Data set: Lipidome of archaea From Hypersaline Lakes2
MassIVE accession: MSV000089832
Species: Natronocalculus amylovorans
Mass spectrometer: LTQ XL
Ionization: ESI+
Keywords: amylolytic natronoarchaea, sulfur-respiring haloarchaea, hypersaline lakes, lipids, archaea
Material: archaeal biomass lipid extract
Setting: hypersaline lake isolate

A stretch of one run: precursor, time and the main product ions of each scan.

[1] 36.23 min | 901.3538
- very strong [above 50% of base peak]: 883.324
- strong [15-50%]: 884.254 / 882.646 / 870.222 / 869.190 / 248.926
- medium [4-15%]: 881.130 / 867.259
- weak [below 4%]: 733.447

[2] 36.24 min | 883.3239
- very strong [above 50% of base peak]: 528.997 / 248.864
- strong [15-50%]: 603.027 / 585.057 / 337.132
- medium [4-15%]: 653.351 / 604.055 / 586.171 / 571.201 / 530.010 / 449.137 / 435.161 / 357.100 / 319.132 / 230.909 / 216.908
- weak [below 4%]: 605.111 / 339.060

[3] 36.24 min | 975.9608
- very strong [above 50% of base peak]: 959.048 / 901.230 / 685.074
- strong [15-50%]: 957.026 / 955.374 / 941.249 / 903.238 / 697.005 / 695.997 / 621.802 / 618.489 / 340.881
- medium [4-15%]: 974.222 / 958.138 / 956.339 / 680.694 / 623.012 / 248.794

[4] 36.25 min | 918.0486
- very strong [above 50% of base peak]: 643.065 / 641.079
- strong [15-50%]: 887.227 / 751.273 / 644.131 / 362.810 / 270.932
- medium [4-15%]: 901.161 / 807.320 / 671.359
- weak [below 4%]: 899.281 / 457.182

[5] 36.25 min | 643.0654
- very strong [above 50% of base peak]: 363.002
- strong [15-50%]: 270.851
- medium [4-15%]: 641.095 / 625.094 / 611.170 / 457.146 / 209.041
- weak [below 4%]: 531.237

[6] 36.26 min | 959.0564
- very strong [above 50% of base peak]: 941.225
- strong [15-50%]: 957.297 / 942.199 / 927.112 / 711.354 / 685.127 / 340.929 / 248.863
- medium [4-15%]: 940.431 / 939.158 / 928.282 / 712.342 / 683.055 / 667.008 / 619.360 / 322.814 / 308.809 / 304.857

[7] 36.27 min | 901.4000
- very strong [above 50% of base peak]: 883.332
- strong [15-50%]: 884.225 / 882.708 / 881.101 / 870.223 / 869.344 / 248.943
- medium [4-15%]: 868.685 / 867.185
- weak [below 4%]: 230.844

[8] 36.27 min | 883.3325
- very strong [above 50% of base peak]: 585.044 / 528.997 / 248.860
- strong [15-50%]: 603.022 / 337.157 / 231.001
- medium [4-15%]: 604.059 / 586.082 / 571.189 / 530.011 / 491.288 / 449.172 / 435.122 / 357.186 / 338.236 / 319.203 / 216.963
- weak [below 4%]: 249.898

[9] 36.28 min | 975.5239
- very strong [above 50% of base peak]: 956.847 / 955.338 / 901.163 / 696.052
- strong [15-50%]: 973.156 / 958.903 / 942.274 / 941.306 / 903.239 / 902.120 / 900.459 / 697.002 / 685.078 / 637.134 / 622.139 / 614.924 / 340.782
- medium [4-15%]: 415.905

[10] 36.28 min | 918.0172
- very strong [above 50% of base peak]: 643.164 / 641.008
- strong [15-50%]: 887.223 / 751.435 / 644.111 / 363.013 / 270.866
- medium [4-15%]: 901.346 / 807.355 / 671.372

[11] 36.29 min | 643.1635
- very strong [above 50% of base peak]: 362.828
- strong [15-50%]: 270.940
- medium [4-15%]: 641.126 / 625.121 / 611.019 / 457.205 / 208.878
- weak [below 4%]: 531.137

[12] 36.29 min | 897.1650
- very strong [above 50% of base peak]: 879.168
- strong [15-50%]: 880.212 / 865.236 / 248.987
- medium [4-15%]: 866.199 / 603.099
- weak [below 4%]: 585.167

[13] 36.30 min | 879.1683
- very strong [above 50% of base peak]: 603.091 / 585.096 / 248.847
- strong [15-50%]: 333.090 / 230.842
- medium [4-15%]: 797.173 / 631.432 / 604.115 / 600.992 / 586.224 / 581.140 / 571.100 / 529.076 / 449.199 / 435.223 / 337.113 / 304.976 / 277.111

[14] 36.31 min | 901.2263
- very strong [above 50% of base peak]: 883.066
- strong [15-50%]: 884.235 / 869.131 / 248.895
- medium [4-15%]: 881.243 / 870.209 / 867.247
- weak [below 4%]: 733.184

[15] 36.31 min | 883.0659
- very strong [above 50% of base peak]: 585.125 / 529.069 / 248.904
- strong [15-50%]: 602.978 / 337.241 / 230.821
- medium [4-15%]: 604.017 / 586.203 / 571.170 / 530.128 / 449.275 / 435.215 / 357.199 / 339.186 / 319.285 / 250.054 / 216.963
- weak [below 4%]: 338.208

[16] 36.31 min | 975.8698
- very strong [above 50% of base peak]: 955.245 / 685.029
- strong [15-50%]: 974.254 / 973.309 / 959.312 / 958.703 / 956.810 / 956.152 / 941.105 / 902.196 / 901.005 / 697.124 / 696.087 / 636.900 / 622.079 / 618.660 / 614.741 / 340.897

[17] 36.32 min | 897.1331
- very strong [above 50% of base peak]: 879.136
- strong [15-50%]: 865.181 / 248.942
- medium [4-15%]: 880.231 / 866.244 / 603.067
- weak [below 4%]: 877.119 / 230.936

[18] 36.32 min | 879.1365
- very strong [above 50% of base peak]: 603.029 / 585.046 / 248.874
- strong [15-50%]: 528.972 / 333.220
- medium [4-15%]: 604.154 / 598.982 / 586.202 / 583.193 / 581.095 / 571.135 / 449.192 / 435.107 / 337.113 / 304.864 / 277.050 / 230.951 / 216.932

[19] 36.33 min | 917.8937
- very strong [above 50% of base peak]: 643.141 / 641.026
- strong [15-50%]: 644.127 / 362.913
- medium [4-15%]: 901.235 / 887.263 / 807.318 / 751.344 / 671.391 / 270.855
- weak [below 4%]: 915.225 / 645.054

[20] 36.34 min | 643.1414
- very strong [above 50% of base peak]: 362.834
- strong [15-50%]: 457.067 / 270.885
- medium [4-15%]: 641.107 / 625.084 / 611.144 / 531.187 / 458.110 / 208.945

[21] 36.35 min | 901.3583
- very strong [above 50% of base peak]: 883.098
- strong [15-50%]: 884.199 / 881.262 / 869.109 / 248.892
- medium [4-15%]: 870.325 / 867.321
- weak [below 4%]: 733.162

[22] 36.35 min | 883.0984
- very strong [above 50% of base peak]: 585.093 / 529.085 / 248.947
- strong [15-50%]: 602.983 / 337.210 / 230.902
- medium [4-15%]: 604.026 / 586.092 / 571.192 / 530.159 / 449.238 / 435.183 / 216.877
- weak [below 4%]: 605.144 / 587.122 / 357.036 / 339.091 / 249.828

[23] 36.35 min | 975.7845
- very strong [above 50% of base peak]: 974.239 / 959.098 / 956.283 / 955.090 / 901.294 / 696.042 / 685.155 / 637.130
- strong [15-50%]: 973.293 / 958.208 / 902.345 / 697.163 / 621.990 / 618.441 / 415.926 / 362.793 / 340.997 / 248.897

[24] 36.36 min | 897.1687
- very strong [above 50% of base peak]: 879.110
- strong [15-50%]: 880.146 / 865.112 / 248.900
- medium [4-15%]: 866.275 / 603.106
- weak [below 4%]: 877.239 / 621.099 / 230.937

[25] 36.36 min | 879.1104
- very strong [above 50% of base peak]: 603.102 / 585.112 / 248.882
- strong [15-50%]: 333.260
- medium [4-15%]: 797.117 / 600.895 / 599.116 / 586.258 / 583.069 / 581.103 / 571.230 / 529.066 / 449.227 / 435.156 / 337.299 / 305.037 / 230.924 / 216.887

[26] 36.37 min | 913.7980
- very strong [above 50% of base peak]: 894.592 / 621.062
- strong [15-50%]: 896.090 / 895.311 / 622.180
- medium [4-15%]: 897.206 / 893.260 / 883.044 / 747.247 / 729.356 / 667.296 / 647.457 / 618.226 / 452.958 / 270.982
- weak [below 4%]: 912.291 / 911.338 / 803.619

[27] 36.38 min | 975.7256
- very strong [above 50% of base peak]: 956.880 / 685.062 / 637.170 / 614.382 / 362.966 / 340.829
- strong [15-50%]: 974.155 / 973.179 / 959.089 / 958.203 / 956.205 / 955.158 / 941.314 / 901.258 / 695.986 / 683.102 / 621.903 / 618.561

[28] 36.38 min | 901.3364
- very strong [above 50% of base peak]: 883.267
- strong [15-50%]: 884.147 / 881.133 / 869.315 / 248.999
- medium [4-15%]: 882.318 / 870.289 / 868.395 / 867.168
- weak [below 4%]: 733.265

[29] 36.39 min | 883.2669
- very strong [above 50% of base peak]: 585.082 / 529.077 / 248.913
- strong [15-50%]: 603.011 / 337.148 / 230.837
- medium [4-15%]: 653.142 / 604.209 / 586.196 / 571.140 / 530.136 / 449.280 / 435.168 / 357.265 / 338.377 / 319.155 / 249.992 / 216.889

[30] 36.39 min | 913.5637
- very strong [above 50% of base peak]: 894.867 / 621.091
- strong [15-50%]: 893.964
- medium [4-15%]: 897.329 / 895.810 / 883.235 / 747.399 / 667.399 / 647.378 / 622.089 / 453.124 / 270.912
- weak [below 4%]: 803.334 / 729.277

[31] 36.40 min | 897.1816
- very strong [above 50% of base peak]: 879.107
- strong [15-50%]: 880.189 / 865.190 / 248.868
- medium [4-15%]: 877.247 / 866.233 / 621.056 / 603.095
- weak [below 4%]: 585.172 / 230.824

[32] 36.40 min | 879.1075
- very strong [above 50% of base peak]: 603.053 / 585.030 / 248.840
- strong [15-50%]: 529.093 / 333.146 / 230.927
- medium [4-15%]: 797.179 / 604.023 / 602.441 / 601.130 / 586.062 / 583.166 / 581.055 / 571.080 / 449.162 / 435.184 / 337.165 / 304.968

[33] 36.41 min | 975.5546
- very strong [above 50% of base peak]: 956.740 / 955.290 / 637.019 / 340.880
- strong [15-50%]: 973.010 / 958.013 / 941.479 / 902.216 / 901.147 / 703.209 / 695.999 / 685.247 / 684.081 / 682.889 / 615.941 / 614.674 / 363.015
- medium [4-15%]: 697.003

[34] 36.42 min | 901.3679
- very strong [above 50% of base peak]: 883.188 / 869.158
- strong [15-50%]: 884.167 / 882.565 / 881.168 / 870.282 / 248.894
- medium [4-15%]: 867.201 / 230.948
- weak [below 4%]: 733.296

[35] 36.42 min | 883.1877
- very strong [above 50% of base peak]: 529.076 / 248.874
- strong [15-50%]: 603.063 / 585.166 / 337.296 / 230.968
- medium [4-15%]: 604.055 / 587.147 / 586.030 / 530.093 / 449.221 / 435.089 / 319.213 / 216.906
- weak [below 4%]: 653.188 / 571.180 / 357.122 / 338.182

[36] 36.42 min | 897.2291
- very strong [above 50% of base peak]: 879.118
- strong [15-50%]: 880.154 / 865.144 / 248.950
- medium [4-15%]: 877.227 / 866.307 / 621.081 / 603.032
- weak [below 4%]: 585.013

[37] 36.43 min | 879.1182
- very strong [above 50% of base peak]: 602.995 / 585.037 / 248.906
- strong [15-50%]: 230.867
- medium [4-15%]: 604.112 / 601.067 / 598.996 / 586.109 / 583.117 / 581.019 / 571.097 / 529.034 / 449.183 / 435.049 / 337.308 / 333.189 / 304.807 / 216.985

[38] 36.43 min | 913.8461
- very strong [above 50% of base peak]: 894.718 / 621.031
- strong [15-50%]: 895.747 / 883.266 / 747.356 / 667.309 / 270.918
- medium [4-15%]: 911.309 / 897.280 / 893.576 / 803.389 / 647.530 / 622.028 / 453.120
- weak [below 4%]: 882.631

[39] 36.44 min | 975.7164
- very strong [above 50% of base peak]: 637.064 / 362.899 / 340.955
- strong [15-50%]: 974.148 / 959.149 / 957.109 / 956.350 / 955.275 / 902.277 / 901.268 / 703.075 / 695.909 / 685.147 / 682.997 / 614.614
- medium [4-15%]: 941.522 / 684.170 / 618.934

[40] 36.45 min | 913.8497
- very strong [above 50% of base peak]: 894.733 / 621.143
- strong [15-50%]: 895.775 / 883.308 / 747.375 / 667.460
- medium [4-15%]: 897.343 / 893.586 / 803.405 / 729.481 / 647.440 / 622.134 / 453.244 / 271.019

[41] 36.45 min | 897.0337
- very strong [above 50% of base peak]: 879.161
- strong [15-50%]: 865.163 / 248.957
- medium [4-15%]: 880.194 / 877.201 / 866.243 / 621.055 / 603.073
- weak [below 4%]: 231.017

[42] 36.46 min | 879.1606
- very strong [above 50% of base peak]: 602.997 / 585.031 / 248.836
- strong [15-50%]: 333.213
- medium [4-15%]: 797.257 / 601.005 / 599.118 / 586.100 / 583.123 / 581.074 / 571.033 / 529.006 / 449.180 / 435.102 / 304.796 / 277.048 / 230.949 / 216.838

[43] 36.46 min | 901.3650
- very strong [above 50% of base peak]: 883.103
- strong [15-50%]: 884.229 / 881.229 / 869.204 / 248.848
- medium [4-15%]: 870.294 / 868.323 / 867.315
- weak [below 4%]: 733.327 / 230.926

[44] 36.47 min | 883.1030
- very strong [above 50% of base peak]: 529.048 / 248.896
- strong [15-50%]: 603.113 / 585.106 / 337.076 / 230.830
- medium [4-15%]: 604.990 / 604.101 / 587.255 / 586.188 / 571.103 / 530.181 / 449.165 / 435.183 / 357.020 / 319.239 / 249.943 / 216.882

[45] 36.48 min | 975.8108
- very strong [above 50% of base peak]: 957.835 / 636.984 / 362.832 / 340.890
- strong [15-50%]: 956.635 / 702.963 / 684.049 / 683.000 / 615.774 / 614.655
- medium [4-15%]: 955.212 / 902.214 / 901.236 / 697.058 / 685.174 / 616.978 / 614.004 / 341.905

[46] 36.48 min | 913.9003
- very strong [above 50% of base peak]: 894.925 / 620.994
- strong [15-50%]: 897.230 / 895.822 / 883.281 / 803.326 / 747.267 / 667.494 / 622.209 / 453.161 / 270.918
- medium [4-15%]: 894.145 / 729.315 / 647.545 / 363.021
- weak [below 4%]: 911.342 / 641.067 / 637.223

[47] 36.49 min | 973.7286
- very strong [above 50% of base peak]: 954.222 / 953.278 / 939.231
- strong [15-50%]: 971.177 / 955.251 / 940.183 / 614.981 / 340.948 / 248.924
- medium [4-15%]: 956.423 / 941.345 / 901.261 / 899.210 / 696.970 / 695.990 / 693.667 / 621.047 / 415.854

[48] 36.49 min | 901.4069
- very strong [above 50% of base peak]: 883.311
- strong [15-50%]: 884.157 / 882.704 / 881.157 / 869.348 / 868.695 / 248.947
- medium [4-15%]: 870.268 / 867.174
- weak [below 4%]: 733.189 / 230.914

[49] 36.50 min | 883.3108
- very strong [above 50% of base peak]: 529.000 / 248.863
- strong [15-50%]: 603.057 / 585.103 / 337.197 / 230.836
- medium [4-15%]: 605.006 / 604.079 / 586.157 / 571.155 / 530.211 / 449.238 / 435.172 / 335.280 / 319.257 / 216.896
- weak [below 4%]: 653.284 / 338.312

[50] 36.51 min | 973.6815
- very strong [above 50% of base peak]: 954.252 / 953.201
- strong [15-50%]: 955.105 / 940.267 / 939.116 / 415.802 / 340.876 / 248.987
- medium [4-15%]: 972.164 / 971.225 / 956.108 / 941.274 / 901.390 / 695.941 / 693.954 / 683.123 / 621.185 / 614.710

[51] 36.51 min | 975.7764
- very strong [above 50% of base peak]: 956.950 / 637.029 / 340.822
- strong [15-50%]: 957.980 / 683.952 / 683.072 / 615.610 / 614.663 / 362.924
- medium [4-15%]: 955.932 / 955.190 / 901.256 / 703.155 / 682.445 / 616.643 / 614.022 / 341.819 / 322.864

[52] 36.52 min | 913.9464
- very strong [above 50% of base peak]: 895.693 / 894.792 / 883.263 / 747.334 / 667.457 / 621.179 / 270.862
- strong [15-50%]: 897.390 / 894.188 / 803.422 / 622.031 / 453.225
- medium [4-15%]: 893.363 / 729.514 / 647.384 / 641.140 / 617.294 / 288.767

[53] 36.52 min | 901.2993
- very strong [above 50% of base peak]: 883.266
- strong [15-50%]: 884.245 / 881.091 / 869.312 / 248.951
- medium [4-15%]: 882.429 / 870.320 / 868.385 / 867.146

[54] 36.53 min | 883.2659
- very strong [above 50% of base peak]: 528.999 / 248.885
- strong [15-50%]: 602.981 / 586.135 / 585.020 / 337.123 / 230.938
- medium [4-15%]: 653.125 / 604.166 / 571.045 / 530.142 / 491.264 / 449.102 / 357.178 / 338.234 / 319.225 / 249.951 / 216.892

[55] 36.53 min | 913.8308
- very strong [above 50% of base peak]: 894.871 / 883.270 / 621.027
- strong [15-50%]: 897.365 / 894.075 / 803.387 / 747.359 / 667.457 / 270.877
- medium [4-15%]: 896.076 / 729.273 / 641.182 / 621.999 / 453.122
- weak [below 4%]: 637.114 / 617.268 / 288.943

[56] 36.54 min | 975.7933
- very strong [above 50% of base peak]: 957.929 / 956.795 / 637.095 / 614.755 / 340.873
- strong [15-50%]: 703.124 / 684.012 / 683.036 / 615.691 / 362.997
- medium [4-15%]: 973.219 / 955.942 / 955.258 / 901.200 / 696.124 / 616.695 / 613.618 / 341.962

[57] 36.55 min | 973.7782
- very strong [above 50% of base peak]: 954.189 / 953.137
- strong [15-50%]: 955.244 / 940.346 / 939.159 / 614.720 / 340.913 / 249.019
- medium [4-15%]: 971.216 / 956.320 / 941.473 / 901.133 / 899.225 / 697.098 / 696.018 / 693.773 / 683.087 / 415.775

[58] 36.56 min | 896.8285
- very strong [above 50% of base peak]: 879.142
- strong [15-50%]: 878.516 / 865.098 / 248.879
- medium [4-15%]: 877.205 / 876.070 / 864.448 / 863.254 / 621.031 / 603.017
- weak [below 4%]: 230.854

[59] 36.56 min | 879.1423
- very strong [above 50% of base peak]: 603.019 / 585.041 / 248.910
- strong [15-50%]: 333.191 / 230.920
- medium [4-15%]: 861.270 / 601.122 / 600.315 / 599.023 / 583.121 / 581.012 / 571.079 / 528.968 / 449.154 / 435.089 / 337.147 / 304.933 / 216.959

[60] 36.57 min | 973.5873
- very strong [above 50% of base peak]: 954.360 / 953.220
- strong [15-50%]: 955.179 / 940.351 / 939.236 / 697.107 / 340.948 / 248.845
- medium [4-15%]: 971.232 / 956.180 / 941.310 / 901.365 / 695.907 / 693.848 / 614.681 / 415.845 / 341.695 / 322.997

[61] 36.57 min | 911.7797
- very strong [above 50% of base peak]: 894.218 / 893.314
- strong [15-50%]: 621.037
- medium [4-15%]: 909.080 / 895.093 / 892.011 / 876.924 / 857.283 / 808.866 / 788.242 / 699.096 / 690.716 / 603.664
- weak [below 4%]: 874.950 / 636.666 / 578.239 / 490.887 / 307.167

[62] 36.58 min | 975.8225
- very strong [above 50% of base peak]: 957.018 / 637.078 / 362.948 / 340.905
- strong [15-50%]: 958.032 / 956.159 / 703.097 / 683.983 / 683.119 / 614.866 / 614.254
- medium [4-15%]: 954.899 / 682.347 / 616.753 / 615.792 / 341.884 / 322.909 / 248.950

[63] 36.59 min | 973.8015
- very strong [above 50% of base peak]: 954.346 / 953.198
- strong [15-50%]: 972.264 / 971.389 / 956.848 / 955.288 / 941.361 / 940.290 / 939.270 / 901.329 / 697.071 / 614.753 / 415.863 / 340.901 / 248.917
- medium [4-15%]: 696.089 / 694.035 / 682.888

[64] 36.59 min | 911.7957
- very strong [above 50% of base peak]: 894.093 / 893.132
- strong [15-50%]: 895.118 / 892.453 / 621.129
- medium [4-15%]: 909.945 / 909.320 / 888.109 / 878.396 / 877.591 / 875.111 / 853.809 / 824.189
- weak [below 4%]: 699.863 / 698.868 / 650.646 / 608.441 / 582.802

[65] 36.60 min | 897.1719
- very strong [above 50% of base peak]: 879.114
- strong [15-50%]: 865.120 / 248.882
- medium [4-15%]: 880.106 / 877.120 / 866.214 / 863.147 / 622.173 / 620.982 / 602.999
- weak [below 4%]: 230.842

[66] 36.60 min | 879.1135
- very strong [above 50% of base peak]: 603.063 / 585.048 / 248.857
- strong [15-50%]: 601.069 / 333.210 / 230.839
- medium [4-15%]: 604.069 / 602.349 / 598.939 / 583.117 / 581.047 / 571.012 / 528.939 / 449.142 / 435.015 / 337.163 / 304.942 / 216.857

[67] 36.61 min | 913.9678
- very strong [above 50% of base peak]: 894.827 / 883.190 / 747.332 / 667.316 / 621.065 / 270.885
- strong [15-50%]: 897.309 / 895.937 / 894.122 / 803.245 / 641.115 / 622.249 / 453.149 / 288.918
- medium [4-15%]: 729.358 / 637.031 / 618.504 / 362.936

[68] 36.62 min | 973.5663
- very strong [above 50% of base peak]: 954.375 / 953.286
- strong [15-50%]: 955.428 / 941.241 / 940.314 / 939.321 / 614.583 / 341.005 / 248.861
- medium [4-15%]: 971.290 / 956.459 / 697.118 / 696.001 / 695.024 / 693.881 / 682.971 / 415.759 / 230.869

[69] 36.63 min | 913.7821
- very strong [above 50% of base peak]: 895.314 / 894.440 / 883.272 / 747.249 / 667.306 / 621.029
- strong [15-50%]: 897.209 / 803.265 / 641.174 / 622.107 / 453.079 / 270.825
- medium [4-15%]: 777.163 / 729.371 / 636.985 / 362.867 / 288.856
- weak [below 4%]: 887.933

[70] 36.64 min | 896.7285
- very strong [above 50% of base peak]: 879.167
- strong [15-50%]: 877.230 / 865.188 / 621.018 / 248.900
- medium [4-15%]: 878.342 / 876.208 / 864.322 / 863.235 / 862.307 / 622.009 / 603.093
- weak [below 4%]: 585.245 / 230.945

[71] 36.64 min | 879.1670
- very strong [above 50% of base peak]: 603.125 / 585.141 / 248.866
- strong [15-50%]: 601.117 / 598.965 / 583.115 / 581.071 / 529.061 / 333.098 / 230.870
- medium [4-15%]: 602.378 / 600.149 / 584.422 / 571.072 / 435.164 / 337.152 / 304.815 / 277.138

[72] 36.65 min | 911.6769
- very strong [above 50% of base peak]: 894.231 / 893.090
- medium [4-15%]: 909.331 / 892.444 / 875.271 / 643.385 / 620.983 / 341.013
- weak [below 4%]: 825.452 / 699.098 / 644.382 / 618.512 / 249.071

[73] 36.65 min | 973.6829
- very strong [above 50% of base peak]: 954.294 / 953.187 / 340.887
- strong [15-50%]: 971.182 / 955.313 / 940.306 / 939.208 / 614.476 / 415.811 / 249.058
- medium [4-15%]: 956.326 / 941.252 / 699.092 / 697.032 / 696.031 / 694.056 / 683.259 / 680.434

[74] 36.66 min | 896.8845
- very strong [above 50% of base peak]: 879.046
- strong [15-50%]: 877.273 / 865.160 / 248.846
- medium [4-15%]: 876.345 / 864.425 / 863.302 / 621.146 / 603.046
- weak [below 4%]: 585.117 / 230.942
